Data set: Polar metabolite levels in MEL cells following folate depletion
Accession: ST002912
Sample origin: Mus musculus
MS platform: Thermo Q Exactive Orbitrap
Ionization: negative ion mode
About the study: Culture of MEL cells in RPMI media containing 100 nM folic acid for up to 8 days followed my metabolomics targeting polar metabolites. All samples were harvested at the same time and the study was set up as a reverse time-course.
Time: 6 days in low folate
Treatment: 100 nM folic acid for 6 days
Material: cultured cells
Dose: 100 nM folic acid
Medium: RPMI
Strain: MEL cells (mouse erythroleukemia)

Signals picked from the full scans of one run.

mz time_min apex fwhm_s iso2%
369.200 14.33 6.0e5 18 -
173.105 14.35 1.6e7 20 -
131.083 14.35 1.5e6 20 2
183.113 14.38 1.3e6 22 -
128.036 14.47 6.0e5 28 -
84.009 14.65 6.4e5 74 -
94.981 14.82 3.8e6 21 -
194.906 14.97 8.2e5 214 -
94.981 15.17 3.6e6 26 -
128.036 15.25 5.4e5 11 -
128.036 15.42 5.4e5 12 -
175.025 15.52 1.5e6 115 -
128.036 15.65 5.1e5 14 -
94.981 15.80 3.2e6 11 -
128.036 15.85 5.6e5 11 -
94.993 16.71 5.2e5 75 -
129.020 16.86 5.1e5 125 -
94.981 16.93 3.2e6 53 -
94.981 17.59 3.1e6 11 -
175.025 17.59 1.1e6 54 -
94.981 17.69 3.1e6 17 -
84.009 17.79 5.5e5 69 -
128.036 17.79 5.0e5 24 -
94.981 18.04 2.8e6 8 -
94.993 18.42 7.7e5 125 -
100.986 18.69 6.0e6 8 -
89.025 18.72 6.1e5 266 -
94.981 18.84 3.3e6 12 -
171.961 18.87 8.2e5 7 -
89.025 18.87 6.5e5 16 -
100.986 18.96 4.0e7 6 -
122.963 19.01 5.5e5 17 -
171.961 19.03 2.2e6 33 -
84.009 19.03 7.4e5 11 -
580.315 19.08 1.1e6 23 -
162.961 19.10 3.6e7 33 -
184.968 19.10 7.9e6 38 2
526.830 19.10 2.0e6 26 -
145.984 19.10 1.9e6 34 -
613.302 19.10 1.2e6 21 -
80.012 19.10 9.3e5 37 -
82.975 19.10 6.5e5 21 -
480.854 19.10 5.8e5 23 -
944.028 19.10 5.5e5 16 -
508.838 19.10 5.3e5 27 -
400.869 19.13 7.8e7 27 -
334.897 19.13 6.2e7 28 2
294.904 19.13 5.9e7 31 2
100.986 19.13 5.0e7 14 -
166.958 19.13 2.2e7 36 -
506.834 19.13 1.7e7 27 -
144.976 19.13 1.0e7 41 -
665.782 19.13 7.5e6 21 -
685.780 19.13 6.3e6 21 -
312.915 19.13 5.4e6 31 -
348.389 19.13 3.1e6 24 -
401.371 19.13 3.1e6 24 -
272.922 19.13 1.9e6 33 -
754.089 19.13 1.7e6 17 -
802.742 19.13 1.6e6 20 -
666.284 19.13 1.3e6 20 -
739.264 19.13 1.2e6 20 -
950.694 19.13 1.1e6 18 -
772.252 19.13 9.7e5 18 -
633.298 19.13 9.3e5 21 -
482.872 19.13 7.5e5 26 -
335.399 19.13 7.2e5 24 -
878.216 19.13 5.7e5 16 -
845.231 19.13 5.2e5 18 -
188.940 19.15 1.0e8 34 1
228.932 19.15 9.2e7 31 2
122.968 19.15 8.1e7 38 1
347.887 19.15 3.5e7 26 -
367.883 19.15 3.3e7 24 -
440.862 19.15 2.7e7 27 4
612.801 19.15 2.1e7 26 3
268.925 19.15 1.8e7 31 -
206.950 19.15 1.4e7 34 -
824.731 19.15 1.4e7 23 5
140.979 19.15 1.2e7 38 -
579.813 19.15 7.3e6 21 -
559.817 19.15 7.0e6 23 -
632.797 19.15 6.5e6 21 -
771.750 19.15 4.8e6 20 -
453.851 19.15 2.4e6 24 -
877.714 19.15 2.2e6 18 -
897.711 19.15 1.9e6 20 -
908.711 19.15 1.7e6 20 -
683.445 19.15 1.5e6 17 -
789.410 19.15 1.5e6 16 -
767.420 19.15 1.5e6 16 -
732.097 19.15 1.4e6 18 -
96.989 19.15 1.1e6 37 -
686.282 19.15 1.1e6 20 -
825.233 19.15 7.3e5 20 -
864.725 19.15 6.7e5 24 -
648.121 19.15 6.6e5 11 -
246.943 19.15 5.8e5 30 -
898.212 19.15 5.8e5 16 -
100.002 19.15 5.7e5 23 -
165.974 19.15 5.5e5 13 -
546.826 19.17 9.1e6 27 4
718.766 19.17 9.1e6 21 2
930.696 19.17 6.6e6 24 5
738.762 19.17 5.1e6 20 -
791.746 19.17 4.0e6 17 -
844.729 19.17 2.6e6 20 -
277.925 19.17 1.8e6 27 -
652.793 19.17 1.7e6 23 -
983.679 19.17 1.2e6 20 -
719.268 19.17 1.0e6 21 -
758.760 19.17 9.3e5 21 -
895.375 19.17 9.3e5 20 -
792.247 19.17 7.6e5 20 -
970.690 19.17 7.6e5 24 -
966.018 19.17 5.6e5 17 -
314.901 19.20 3.1e6 26 -
368.385 19.20 2.7e6 26 -
204.971 19.20 2.5e6 34 -
484.852 19.20 2.5e6 27 -
402.874 19.20 1.5e6 28 -
838.064 19.20 1.4e6 17 -
654.791 19.20 1.2e6 21 -
295.406 19.20 1.2e6 28 -
507.837 19.20 1.2e6 26 -
873.385 19.20 1.1e6 16 -
560.319 19.20 1.1e6 20 -
696.775 19.20 1.1e6 18 -
182.989 19.20 5.7e5 37 -
873.719 19.20 5.2e5 11 -
270.943 19.22 2.0e6 31 -
348.889 19.22 1.9e6 24 -
310.936 19.22 1.7e6 30 -
376.908 19.22 1.5e6 28 -
860.054 19.22 1.2e6 17 -
416.901 19.22 1.1e6 30 -
164.979 19.22 9.2e5 38 -
122.973 19.22 6.6e5 36 -
408.885 19.22 5.9e5 20 -
389.879 19.22 5.7e5 26 -
269.928 19.22 5.2e5 31 -
343.898 19.24 7.5e5 24 -
237.933 19.27 8.5e5 26 -
101.989 19.27 5.0e5 44 -
94.981 19.29 3.3e6 6 -
82.975 19.31 6.2e5 11 -
102.990 19.34 5.4e5 40 -
100.986 19.48 3.2e7 13 -
408.856 19.53 7.7e5 9 -
375.870 19.53 6.5e5 9 -
94.981 19.55 3.3e6 20 -
355.874 19.55 6.5e5 13 -
522.807 19.55 6.3e5 10 -
200.958 19.55 5.0e5 54 -
350.871 19.58 2.2e6 12 6
416.843 19.58 2.1e6 10 5
456.836 19.58 9.7e5 12 -
310.879 19.60 3.1e6 12 7
94.993 19.60 6.3e5 48 -
244.906 19.63 5.5e6 13 6
204.914 19.65 1.1e7 15 7
72.970 19.65 2.4e6 7 -
366.846 19.65 1.1e6 10 16
432.817 19.65 9.7e5 9 14
118.958 19.65 9.4e5 7 -
326.853 19.67 2.0e6 10 13
448.791 19.70 6.7e5 7 20
138.942 19.72 1.0e7 20 8
260.880 19.72 4.1e6 12 14
94.981 19.72 2.9e6 9 -
382.820 19.72 9.8e5 10 22
156.953 19.72 9.8e5 20 -
200.942 19.72 9.8e5 20 8
464.765 19.72 7.0e5 9 -
182.932 19.75 3.7e6 22 -
342.827 19.75 2.0e6 13 20
220.888 19.77 1.2e7 22 15
398.794 19.77 9.2e5 15 29
480.739 19.77 6.3e5 15 37
276.854 19.82 4.4e6 23 21
358.801 19.84 2.6e6 22 -
360.799 19.84 7.3e5 22 -
320.845 19.87 1.3e6 23 22
139.976 19.87 1.1e6 32 -
420.801 19.87 5.6e5 23 -
160.950 19.89 1.6e7 33 1
414.767 19.89 1.2e6 22 -
496.713 19.89 9.9e5 20 -
95.986 19.89 9.0e5 15 -
172.926 19.89 5.8e5 29 -
298.863 19.92 1.3e6 25 21
260.906 19.92 1.2e6 29 -
216.916 19.92 1.2e6 29 14
236.862 19.94 2.4e7 25 21
154.916 19.94 1.3e7 28 16
292.828 19.94 5.1e6 22 27
336.819 19.94 5.1e6 22 28
374.775 19.94 3.0e6 22 36
436.775 19.94 1.8e6 22 36
512.687 19.94 9.7e5 20 -
474.731 19.94 7.8e5 19 -
432.739 19.94 5.9e5 20 -
74.968 19.94 5.8e5 33 -
116.960 19.96 3.8e7 35 8
198.906 19.96 9.7e6 28 15
72.970 19.96 7.1e6 6 -
162.948 19.96 1.1e6 33 -
430.741 19.96 1.1e6 20 -
72.970 20.01 6.5e6 10 -
94.993 20.11 7.2e5 13 -
94.981 20.18 2.7e6 22 -
94.981 20.41 2.6e6 9 -
94.981 20.46 2.6e6 11 -
94.993 20.61 9.4e5 35 -
